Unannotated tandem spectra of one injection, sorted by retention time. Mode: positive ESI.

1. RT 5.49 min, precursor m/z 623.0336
peaks = [(540.0063, 1000), (623.0327, 925), (477.9890, 374), (558.0170, 342), (393.9708, 243), (475.9937, 233), (455.9882, 229), (413.9777, 164), (415.9737, 151), (541.0081, 122), (331.9546, 122), (351.9600, 84), (283.0191, 81), (289.9440, 75), (457.9841, 60), (333.9521, 58), (353.9560, 52), (290.9291, 49), (373.9647, 48), (204.9751, 47), (287.9476, 45), (269.9375, 45), (329.9588, 44), (478.9902, 43), (395.9639, 42), (559.0170, 40), (291.9385, 40), (391.9709, 39)]

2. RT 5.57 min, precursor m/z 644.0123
peaks = [(335.2205, 1000), (331.1895, 742), (332.1888, 254), (336.2195, 154), (602.0283, 137), (333.2006, 114), (644.0073, 95), (313.1881, 37), (369.1915, 36), (363.2095, 35), (337.2307, 34), (461.2070, 32), (110.0712, 31), (337.2734, 31), (472.2791, 31), (292.1765, 30), (365.1621, 27), (177.0711, 27), (230.0987, 27), (563.0689, 26), (120.0842, 26), (388.0922, 25), (600.2971, 25), (106.0636, 24), (213.1240, 24), (170.9734, 24), (501.2078, 24), (521.9910, 23)]

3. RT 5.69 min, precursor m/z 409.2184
peaks = [(251.0923, 1000), (252.0939, 149), (407.1815, 137), (95.0882, 99), (140.1489, 97), (376.2153, 90), (265.0985, 85), (261.1081, 84), (255.0633, 82), (136.9346, 74), (181.1235, 72), (296.1560, 68), (361.1808, 68), (159.1143, 66), (393.3518, 66), (97.1037, 65), (161.0106, 65), (193.0339, 64), (215.1792, 63), (228.9761, 62), (228.1208, 60), (137.0968, 57), (399.1830, 57), (274.1093, 56), (302.0878, 56), (169.9895, 55), (354.9582, 55)]

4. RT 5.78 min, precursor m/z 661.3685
peaks = [(353.1681, 1000), (354.1743, 195), (184.0778, 117), (383.1635, 115), (355.1947, 97), (258.1143, 95), (216.1159, 89), (372.2166, 89), (219.1236, 88), (423.1252, 86), (302.9381, 82), (347.1532, 80), (157.0730, 79), (354.2641, 77), (252.1214, 74), (102.0951, 70), (407.1404, 69), (239.0404, 68), (373.2117, 67), (411.2849, 67), (543.2924, 67), (197.1080, 65), (603.8875, 65), (207.0666, 63), (264.1673, 63), (438.9789, 62), (191.1077, 59), (331.1967, 59)]

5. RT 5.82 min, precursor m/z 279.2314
peaks = [(184.0736, 1000), (216.9781, 340), (190.9614, 309), (112.9946, 198), (98.9874, 183), (104.1079, 157), (123.0821, 129), (105.0692, 110), (217.9836, 105), (192.9594, 99), (198.9656, 99), (258.0438, 95), (123.0420, 91), (228.9806, 90), (147.1201, 87), (149.0097, 86), (181.0272, 85), (172.9525, 83), (125.0004, 81), (246.9887, 72), (260.0531, 70), (235.1787, 68), (95.0834, 67), (97.1038, 64), (168.1116, 64), (174.0681, 60), (156.0156, 56), (168.0456, 56)]

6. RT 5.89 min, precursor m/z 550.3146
peaks = [(337.2729, 1000), (338.2761, 246), (381.2647, 123), (147.1234, 113), (142.1227, 85), (139.1146, 81), (133.1063, 75), (109.1055, 67), (112.1183, 67), (177.1630, 63), (263.2370, 63), (233.1491, 58), (114.0538, 55), (251.0745, 55), (118.0907, 49), (167.1128, 49), (327.2607, 49), (137.1312, 49), (503.3288, 47), (176.9985, 47), (234.0609, 47), (181.1634, 45), (293.1755, 45), (251.1354, 44), (339.2700, 44), (222.1830, 43), (316.2179, 43), (95.0839, 42)]

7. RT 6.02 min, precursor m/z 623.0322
peaks = [(623.0323, 1000), (540.0070, 936), (477.9897, 356), (558.0180, 339), (475.9914, 224), (393.9704, 195), (455.9866, 164), (415.9724, 129), (413.9764, 129), (541.0083, 109), (331.9536, 104), (351.9603, 88), (457.9813, 59), (289.9445, 51), (329.9575, 48), (269.9377, 45), (287.9443, 43), (395.9670, 43), (353.9556, 39), (478.9862, 37), (290.9264, 37), (291.9391, 36)]

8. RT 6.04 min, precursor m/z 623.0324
peaks = [(623.0317, 1000), (540.0063, 977), (477.9879, 367), (558.0159, 332), (393.9700, 242), (475.9953, 217), (455.9890, 156), (413.9774, 148), (415.9726, 137), (541.0089, 131), (331.9525, 116), (351.9597, 81), (457.9803, 70), (478.9874, 58), (353.9547, 50), (289.9427, 50), (329.9590, 45), (373.9626, 43), (333.9514, 42), (559.0216, 41), (291.9395, 38), (352.9429, 35)]

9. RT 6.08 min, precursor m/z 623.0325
peaks = [(623.0327, 1000), (540.0065, 872), (477.9888, 391), (558.0161, 272), (475.9945, 210), (455.9871, 185), (393.9710, 180), (413.9763, 130), (415.9717, 117), (331.9518, 112), (541.0117, 91), (351.9612, 70), (289.9437, 58), (457.9828, 57), (269.9367, 47), (395.9706, 43), (353.9544, 39), (287.9481, 38), (291.9366, 37), (333.9484, 35), (478.9861, 33), (274.9324, 33)]

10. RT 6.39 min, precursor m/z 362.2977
peaks = [(340.3205, 1000), (283.2610, 795), (102.0940, 539), (302.1996, 304), (123.1218, 184), (341.3228, 177), (284.2684, 148), (303.2001, 138), (301.1388, 134), (202.1072, 120), (184.1670, 74), (145.0493, 67), (141.1485, 63), (362.2946, 55), (205.1231, 49), (252.1127, 49), (95.0781, 46), (320.0213, 45), (101.0242, 43), (129.0687, 43), (260.1500, 42), (343.3222, 41), (145.0199, 39), (285.2672, 38), (201.1368, 38), (304.1492, 38), (318.2535, 37), (346.0746, 37)]

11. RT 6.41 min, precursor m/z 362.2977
peaks = [(340.3189, 1000), (283.2653, 683), (102.0941, 555), (123.1179, 347), (341.3210, 279), (302.1937, 277), (284.2664, 255), (179.0020, 143), (103.0946, 140), (301.1410, 130), (213.0122, 123), (300.2895, 120), (124.1190, 113), (184.1722, 101), (197.0214, 92), (202.1125, 92), (145.0529, 84), (303.1925, 68), (284.1836, 62), (304.2037, 59), (184.0767, 58), (295.0935, 55), (301.2409, 55), (340.2350, 55), (176.9972, 54), (234.1742, 54), (345.1269, 49), (219.1061, 48)]

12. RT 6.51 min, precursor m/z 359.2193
peaks = [(359.2177, 1000), (283.2608, 110), (340.3221, 53), (302.1941, 47), (259.1611, 44), (128.1146, 44), (105.0374, 43), (296.3241, 41), (174.1390, 38), (184.1659, 38), (177.1680, 36), (228.9937, 35), (202.1095, 34), (226.0104, 33)]

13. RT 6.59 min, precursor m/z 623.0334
peaks = [(540.0051, 1000), (623.0323, 956), (477.9879, 438), (558.0154, 393), (475.9950, 251), (393.9694, 244), (455.9875, 215), (413.9745, 187), (331.9544, 156), (415.9718, 151), (541.0087, 133), (351.9594, 99), (289.9434, 85), (457.9813, 82), (478.9883, 58), (329.9593, 53), (311.9446, 52), (373.9605, 52), (353.9541, 51), (287.9469, 51), (352.9439, 48), (291.9375, 44), (559.0200, 43), (290.9266, 43), (333.9488, 43), (269.9365, 41), (125.9932, 41), (247.9306, 37)]

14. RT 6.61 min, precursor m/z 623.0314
peaks = [(540.0054, 1000), (623.0310, 843), (477.9884, 399), (558.0180, 329), (393.9706, 233), (475.9933, 212), (455.9857, 195), (413.9768, 167), (415.9723, 155), (331.9536, 132), (351.9587, 99), (541.0086, 87), (457.9824, 82), (269.9369, 62), (289.9435, 56), (353.9553, 49), (478.9912, 47), (274.9322, 46), (373.9629, 45), (291.9394, 45), (204.9740, 43), (559.0172, 43), (287.9470, 43), (329.9597, 42), (352.9447, 40), (290.9274, 38), (333.9500, 36), (395.9691, 36)]

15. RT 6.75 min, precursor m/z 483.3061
peaks = [(483.3086, 1000), (163.0741, 664), (423.2507, 500), (437.2974, 415), (424.2502, 297), (465.2906, 203), (283.1689, 191), (438.3065, 180), (341.1654, 176), (325.2246, 154), (301.1379, 147), (147.0409, 135), (201.0906, 127), (255.1708, 117), (451.2769, 116), (188.0846, 106), (309.2223, 98), (355.2013, 95), (159.1165, 92), (338.2584, 88), (395.2656, 86), (327.1528, 83), (466.2903, 81), (255.1391, 80), (283.1284, 74), (191.1027, 66), (310.2295, 66), (309.1894, 65)]

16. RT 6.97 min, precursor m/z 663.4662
peaks = [(663.4650, 1000), (519.2611, 54), (622.0333, 43), (109.0460, 42), (495.2599, 39), (326.2674, 39), (177.1249, 38), (202.1117, 36), (123.1122, 35), (156.0724, 34), (186.9680, 34), (328.3205, 32), (426.3148, 32), (307.1131, 31), (368.3430, 29), (311.2816, 28), (402.2067, 28), (335.1574, 28), (423.3231, 27), (612.3716, 27), (439.2231, 27), (117.0745, 25), (385.2704, 25), (539.9944, 25)]

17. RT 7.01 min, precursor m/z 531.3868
peaks = [(531.3848, 1000), (363.1717, 168), (307.1107, 152), (251.0458, 67), (419.2325, 24), (308.1066, 15), (325.1200, 9), (352.3180, 9), (518.8408, 8), (281.1049, 8), (427.3547, 7), (143.0872, 7), (123.0803, 7), (371.1451, 7), (349.1910, 7), (173.1033, 6), (364.1831, 6), (270.2849, 6), (167.0720, 6), (148.1174, 6), (123.1144, 6), (348.9317, 6), (191.1045, 5), (227.1449, 5), (225.1388, 5), (241.1379, 5), (250.9160, 5), (329.1754, 5)]

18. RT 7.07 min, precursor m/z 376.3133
peaks = [(368.3504, 1000), (311.2949, 566), (302.1977, 353), (102.0938, 303), (123.1170, 286), (369.3541, 182), (374.3029, 153), (128.1112, 105), (312.2993, 63), (303.1986, 53), (202.1095, 51), (211.1502, 36), (103.0987, 34), (370.3543, 33), (185.1777, 28), (184.1648, 25), (195.1188, 24), (258.1688, 24), (193.0781, 24), (302.1534, 24), (304.2039, 24), (159.1223, 23), (284.1880, 23), (341.2696, 22), (121.1057, 22), (140.1479, 22)]

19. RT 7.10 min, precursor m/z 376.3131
peaks = [(102.0923, 1000), (368.3535, 976), (311.2924, 887), (123.1159, 667), (302.1971, 537), (369.3525, 271), (284.1923, 135), (202.1108, 128), (374.2997, 118), (328.3183, 111), (312.2972, 110), (245.1481, 76), (249.1654, 60), (128.1096, 53), (95.0507, 46), (303.2070, 44), (374.2582, 43), (158.0831, 41), (324.2155, 41), (105.0704, 40), (135.0792, 40), (124.1219, 37), (183.1122, 37), (203.1214, 34), (144.0654, 33), (156.1414, 33), (157.0968, 33), (304.2064, 33)]

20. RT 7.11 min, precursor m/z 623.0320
peaks = [(540.0056, 1000), (623.0313, 946), (477.9884, 381), (558.0176, 320), (393.9699, 225), (455.9875, 207), (475.9934, 206), (415.9722, 144), (413.9760, 142), (331.9520, 138), (541.0052, 100), (351.9613, 91), (457.9826, 67), (289.9430, 62), (478.9840, 55), (269.9371, 49), (353.9554, 45), (290.9265, 44), (333.9505, 44), (373.9632, 43), (274.9306, 43), (352.9474, 42), (395.9645, 38), (371.9684, 38), (287.9497, 38), (391.9736, 36), (309.9518, 36), (559.0161, 34)]

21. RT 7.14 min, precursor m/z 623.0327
peaks = [(540.0059, 1000), (623.0315, 861), (477.9886, 433), (558.0177, 394), (393.9693, 266), (455.9856, 254), (475.9925, 240), (415.9721, 167), (413.9770, 160), (331.9532, 128), (541.0107, 116), (351.9606, 102), (289.9438, 78), (457.9860, 66), (290.9273, 60), (373.9646, 57), (353.9552, 55), (287.9477, 53), (125.9931, 52), (395.9683, 48), (291.9399, 47), (478.9915, 47), (329.9595, 45), (411.9792, 44), (245.9354, 44), (349.9657, 43), (352.9419, 42), (416.9570, 40)]

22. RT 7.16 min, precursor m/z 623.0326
peaks = [(540.0063, 1000), (623.0322, 887), (477.9878, 360), (558.0182, 345), (455.9868, 199), (475.9934, 190), (393.9690, 182), (413.9763, 143), (541.0089, 126), (415.9728, 109), (331.9539, 99), (351.9615, 83), (289.9435, 59), (457.9812, 54), (353.9533, 54), (478.9853, 44), (329.9562, 43), (395.9668, 40), (269.9387, 40), (373.9675, 37), (333.9496, 37), (290.9282, 36), (287.9458, 35), (204.9731, 35), (559.0225, 35)]

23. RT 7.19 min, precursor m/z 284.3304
peaks = [(284.3280, 1000), (282.2782, 272), (110.1035, 94), (130.1047, 82), (202.1082, 81), (135.1145, 70), (224.1056, 66), (135.0666, 63), (200.1091, 63), (157.1014, 56), (237.0613, 56)]

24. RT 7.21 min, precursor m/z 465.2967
peaks = [(465.2979, 1000), (195.1321, 45), (145.0787, 37), (447.2859, 35), (246.1641, 29), (308.2891, 28), (95.0822, 27), (109.0643, 25), (149.1142, 25), (129.1085, 25), (265.1479, 25), (171.0119, 24), (241.0438, 24), (167.0608, 23), (185.1005, 22)]

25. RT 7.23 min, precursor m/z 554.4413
peaks = [(340.3193, 1000), (283.2619, 313), (341.3230, 263), (123.1159, 133), (102.0934, 84), (554.4402, 78), (366.3348, 71), (299.1952, 52), (115.0405, 46), (284.2652, 45), (300.2879, 27), (342.3221, 25), (103.0961, 20)]

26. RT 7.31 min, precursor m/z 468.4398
peaks = [(368.3507, 1000), (311.2931, 727), (468.4390, 304), (369.3544, 239), (312.2969, 166), (328.3191, 134), (102.0932, 111), (123.1177, 40), (370.3556, 34), (329.3212, 32), (184.1710, 27), (466.2961, 26), (412.3726, 25)]

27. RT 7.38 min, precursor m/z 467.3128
peaks = [(311.2930, 1000), (368.3506, 979), (467.3117, 484), (465.2913, 152), (312.2934, 111), (102.0924, 109), (369.3623, 87), (328.3156, 78), (202.1051, 53), (300.2089, 53), (257.1099, 49), (267.1072, 49), (337.1002, 47), (171.0799, 47), (174.0977, 46), (405.2366, 46), (356.0844, 42), (409.2479, 42), (330.3334, 41), (189.1324, 41), (155.1806, 39), (179.1169, 39), (289.2221, 39), (325.1488, 39), (412.3271, 39), (201.1183, 38), (346.2545, 38), (356.2015, 37)]

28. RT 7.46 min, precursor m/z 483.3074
peaks = [(483.3055, 1000), (357.2397, 554), (358.2365, 126), (481.2820, 110), (481.3317, 97), (355.2190, 52), (327.2245, 46), (465.3153, 36), (212.2481, 33), (290.1660, 31), (272.1133, 31), (156.0700, 30), (356.1141, 30), (117.0727, 28), (228.2295, 28), (392.0218, 28), (189.1305, 27), (197.1017, 27), (356.2159, 27), (373.2263, 27), (375.2416, 27), (281.8104, 26), (283.2560, 25), (447.2985, 25), (301.2920, 24), (339.2297, 24)]

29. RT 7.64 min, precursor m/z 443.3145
peaks = [(443.3126, 1000), (145.1001, 330), (213.1286, 259), (133.1028, 253), (131.0871, 242), (173.0921, 211), (243.1374, 201), (195.1175, 187), (145.0647, 174), (175.1107, 172), (199.1132, 170), (149.0976, 157), (183.1214, 156), (171.1171, 152), (147.1173, 143), (185.1365, 142), (157.1021, 141), (135.1139, 137), (205.1947, 135), (327.2351, 131), (217.1206, 127), (171.0802, 126), (197.1311, 126), (174.1031, 125), (237.1666, 124), (123.1176, 123), (172.1286, 121), (111.0453, 119)]

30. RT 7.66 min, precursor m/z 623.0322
peaks = [(540.0066, 1000), (623.0325, 990), (477.9885, 416), (558.0185, 361), (393.9708, 250), (475.9929, 240), (455.9883, 196), (413.9759, 156), (541.0101, 130), (331.9518, 127), (415.9724, 124), (351.9587, 92), (289.9420, 74), (457.9828, 71), (353.9576, 59), (287.9456, 56), (395.9695, 49), (478.9860, 48), (269.9380, 48), (349.9624, 46), (290.9274, 45), (329.9587, 45), (247.9341, 44), (373.9628, 43), (391.9732, 41), (559.0173, 40), (352.9414, 38), (311.9442, 38)]

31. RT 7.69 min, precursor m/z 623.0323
peaks = [(623.0320, 1000), (540.0065, 973), (477.9884, 389), (558.0173, 298), (475.9937, 209), (393.9708, 192), (455.9880, 183), (415.9716, 128), (541.0106, 125), (413.9767, 118), (331.9536, 117), (351.9602, 81), (457.9812, 70), (353.9540, 65), (289.9426, 64), (395.9665, 59), (373.9647, 43), (559.0194, 41), (478.9877, 40), (269.9367, 39), (329.9586, 37), (291.9395, 36)]

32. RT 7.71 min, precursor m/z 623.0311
peaks = [(540.0067, 1000), (623.0322, 989), (477.9883, 352), (558.0172, 313), (393.9711, 199), (475.9948, 188), (455.9887, 184), (413.9767, 135), (415.9738, 123), (541.0099, 110), (331.9544, 105), (351.9611, 79), (457.9839, 61), (478.9913, 58), (289.9416, 58), (373.9662, 45), (245.9368, 42), (287.9502, 41), (411.9809, 39), (559.0209, 38), (290.9274, 37), (269.9362, 36), (329.9605, 36), (353.9559, 35)]

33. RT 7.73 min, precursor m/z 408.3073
peaks = [(173.0977, 1000), (191.1067, 983), (175.1150, 171), (393.3175, 142), (109.1053, 87), (213.1306, 85), (189.1268, 84), (250.1728, 83), (267.1698, 79), (197.1314, 76), (145.1067, 71), (201.1214, 65), (171.1166, 61), (215.1434, 61), (225.1291, 58), (225.1660, 58), (153.0731, 52), (178.1298, 50), (135.0864, 48), (192.1138, 48), (173.1322, 47), (189.0978, 45), (217.1488, 43), (249.1542, 43), (226.9449, 43), (109.0677, 42), (311.2878, 42), (389.3030, 42)]

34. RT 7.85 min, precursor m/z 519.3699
peaks = [(362.1884, 1000), (306.1212, 415), (418.2513, 368), (363.1887, 174), (147.1188, 105), (474.3022, 92), (184.0739, 79), (419.2542, 78), (308.1414, 73), (245.1532, 70), (420.2498, 68), (364.1997, 66), (250.0629, 63), (307.1236, 49), (121.0998, 45), (362.1228, 43), (174.0348, 41), (191.1065, 41), (123.0422, 40), (147.0440, 37), (177.0888, 35), (231.1212, 34), (181.0275, 32), (147.1029, 31), (205.1113, 31), (129.0971, 30), (193.0881, 30), (233.1652, 30)]

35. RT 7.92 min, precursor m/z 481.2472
peaks = [(481.2468, 1000), (425.1800, 133), (235.0498, 52), (275.0793, 51), (426.1917, 33), (447.2955, 25), (336.3861, 22), (256.1568, 19), (345.1460, 19), (435.3864, 19), (337.2688, 17), (310.3466, 17), (180.1047, 16), (124.0749, 16), (315.1567, 15), (249.1195, 15), (405.2798, 15), (219.1087, 14), (282.1260, 14)]

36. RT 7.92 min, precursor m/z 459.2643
peaks = [(291.0779, 1000), (347.1421, 586), (403.2027, 394), (348.1435, 248), (292.0780, 212), (404.1981, 86), (147.1188, 74), (251.0453, 58), (249.1295, 56), (271.1395, 51), (263.0490, 49), (183.0851, 44), (133.0996, 44), (261.1533, 43), (427.3513, 38), (457.3089, 37), (109.1023, 36), (411.3484, 36), (175.1562, 36), (373.2446, 36), (215.0543, 34)]

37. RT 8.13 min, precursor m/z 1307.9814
peaks = [(451.3168, 1000), (452.3208, 300), (469.3289, 221), (470.3303, 48), (879.6516, 43), (453.3226, 42)]

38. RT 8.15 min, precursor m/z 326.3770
peaks = [(326.3762, 1000), (109.1009, 166), (121.1006, 112), (125.1022, 90), (226.2317, 82), (307.3015, 81), (107.0844, 71), (149.1338, 68), (324.3223, 66), (126.0997, 64), (97.1040, 63), (139.1103, 60), (114.0891, 58), (163.1158, 55), (111.1206, 54), (178.1648, 54), (289.2565, 54), (240.2772, 51), (269.3084, 51), (239.2171, 49), (135.1151, 49), (169.0282, 48), (284.3036, 47), (177.0722, 46), (210.9835, 46), (280.1452, 46), (121.0588, 45), (251.1796, 45)]

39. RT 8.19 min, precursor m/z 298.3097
peaks = [(298.3079, 1000), (296.2887, 79), (296.1634, 74), (123.1235, 66), (257.2999, 61), (296.1235, 57), (186.0753, 44)]

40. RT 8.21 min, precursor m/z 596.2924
peaks = [(596.2925, 1000), (593.6777, 182), (497.2777, 83), (592.6727, 68), (594.6815, 44), (498.2807, 27), (441.2145, 24), (442.2226, 8), (285.0037, 7), (309.1268, 7), (284.3261, 6), (137.9975, 5), (239.0951, 5)]

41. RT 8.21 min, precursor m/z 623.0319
peaks = [(623.0339, 1000), (540.0062, 990), (477.9893, 397), (558.0175, 327), (393.9710, 238), (475.9930, 226), (455.9878, 199), (415.9731, 152), (331.9518, 139), (413.9761, 135), (541.0096, 125), (351.9614, 87), (289.9430, 74), (457.9852, 61), (290.9268, 46), (373.9618, 45), (353.9569, 45), (391.9750, 44), (287.9477, 44), (219.1748, 38), (559.0223, 38), (311.9467, 37), (291.9387, 37), (478.9854, 37), (269.9359, 37), (476.9947, 36)]

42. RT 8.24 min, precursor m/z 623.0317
peaks = [(623.0325, 1000), (540.0059, 989), (558.0170, 367), (477.9881, 358), (393.9684, 257), (475.9924, 222), (455.9869, 178), (413.9761, 151), (331.9527, 134), (541.0087, 124), (415.9749, 123), (351.9586, 102), (289.9436, 67), (620.7092, 60), (457.9859, 60), (353.9552, 49), (395.9645, 42), (291.9381, 40), (287.9485, 40), (329.9531, 39), (373.9632, 38), (247.9321, 38), (478.9836, 38), (416.9615, 38), (269.9339, 38), (333.9487, 37), (309.9500, 36), (411.9842, 35)]

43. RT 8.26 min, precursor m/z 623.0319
peaks = [(623.0311, 1000), (540.0060, 860), (477.9883, 376), (558.0161, 366), (393.9706, 207), (475.9912, 203), (455.9875, 172), (413.9759, 156), (541.0095, 153), (415.9730, 129), (331.9534, 125), (351.9608, 82), (457.9822, 79), (353.9584, 69), (620.7026, 62), (269.9372, 58), (559.0209, 56), (287.9451, 52), (478.9892, 51), (291.9391, 51), (289.9435, 47), (311.9471, 44), (333.9480, 43), (395.9634, 41), (349.9642, 40), (391.9743, 39)]

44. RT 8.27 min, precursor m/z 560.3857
peaks = [(403.2021, 1000), (347.1411, 429), (459.2664, 353), (460.2729, 184), (404.2048, 173), (291.0782, 129), (515.3240, 127), (301.2034, 68), (121.1013, 68), (348.1805, 64), (348.1451, 63), (503.3429, 63), (405.2038, 60), (173.1362, 51), (207.0893, 50), (133.0800, 49), (249.2426, 49), (249.1675, 48), (387.2745, 47), (228.1382, 46), (197.0368, 45), (254.9626, 45), (249.1164, 44), (357.1397, 44), (363.1776, 43), (239.2354, 43), (213.0908, 42), (514.4978, 42)]

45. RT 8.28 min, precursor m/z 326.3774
peaks = [(326.3752, 1000), (324.3246, 302), (284.3311, 219), (285.3282, 73), (307.3112, 64), (209.1212, 63), (121.1038, 62), (324.3592, 61), (170.1057, 57), (229.1951, 50), (208.2094, 49), (111.1199, 48), (199.1893, 45), (95.0879, 42), (177.1691, 40), (191.1453, 40), (306.3128, 39)]

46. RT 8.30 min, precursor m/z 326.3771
peaks = [(326.3760, 1000), (284.3325, 69), (324.3423, 57), (193.1201, 44), (220.1312, 40), (141.1686, 38), (280.2615, 37), (149.0610, 37), (138.1295, 36), (141.1157, 36), (145.0631, 36), (267.1573, 36), (137.1386, 36), (210.1157, 34), (129.0859, 34), (284.2836, 34), (111.0103, 33)]

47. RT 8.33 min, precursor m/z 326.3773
peaks = [(326.3761, 1000), (284.2923, 283), (285.2993, 134), (324.3259, 58), (151.1483, 53), (261.1116, 51), (324.3769, 51), (213.1723, 45), (130.1100, 44), (241.1274, 40), (171.1113, 38), (110.1042, 37), (215.1871, 36), (251.1280, 33)]

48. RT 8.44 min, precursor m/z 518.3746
peaks = [(361.1920, 1000), (417.2551, 372), (305.1288, 300), (362.1949, 192), (473.3178, 140), (306.1313, 85), (418.2576, 81), (249.0660, 73), (363.1947, 30), (474.3165, 23)]

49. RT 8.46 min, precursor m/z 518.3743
peaks = [(361.1902, 1000), (417.2516, 299), (305.1299, 192), (362.1982, 147), (473.3212, 98), (418.2542, 92), (249.0686, 84), (347.1709, 81), (306.1333, 76), (110.0576, 44), (516.3828, 42), (324.3633, 39), (95.0876, 38), (147.1187, 38), (474.3144, 33), (518.3820, 32), (146.0428, 31), (328.1636, 29), (363.1930, 28), (515.4354, 26), (300.0669, 25), (348.1344, 25), (133.0872, 25), (343.1860, 24), (309.0982, 23), (398.3307, 23), (515.3516, 23)]

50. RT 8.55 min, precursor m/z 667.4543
peaks = [(331.1880, 1000), (667.4543, 849), (622.0283, 233), (332.1926, 193), (387.2115, 145), (337.2706, 94), (665.7341, 60), (333.1917, 57), (388.2134, 53), (664.7254, 51), (623.0297, 49), (335.2135, 46), (338.2845, 36), (207.1037, 34), (123.1210, 32), (339.2138, 30), (323.1054, 30), (665.4611, 29), (140.0659, 29), (158.1022, 28), (167.0996, 28), (228.0874, 27), (239.2342, 27), (162.9086, 27), (284.8244, 27), (309.1226, 26), (140.0366, 25), (278.2194, 25)]

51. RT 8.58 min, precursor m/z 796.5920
peaks = [(184.0733, 1000), (796.5944, 776), (340.3935, 189), (219.1902, 40), (370.2137, 37), (514.3398, 31), (443.2844, 25), (613.4848, 24), (154.0175, 24), (591.6983, 24), (127.0792, 23), (233.1559, 23), (341.4012, 23), (186.0789, 22), (331.1681, 22), (616.4753, 22), (143.1045, 21), (99.0833, 20)]

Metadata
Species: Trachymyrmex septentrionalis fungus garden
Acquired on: maXis
Sample: material: fungus garden; method: C18 reversed phase, ESI positive, maXis Q-TOF; extract: dichloromethane:methanol 2:1
Study: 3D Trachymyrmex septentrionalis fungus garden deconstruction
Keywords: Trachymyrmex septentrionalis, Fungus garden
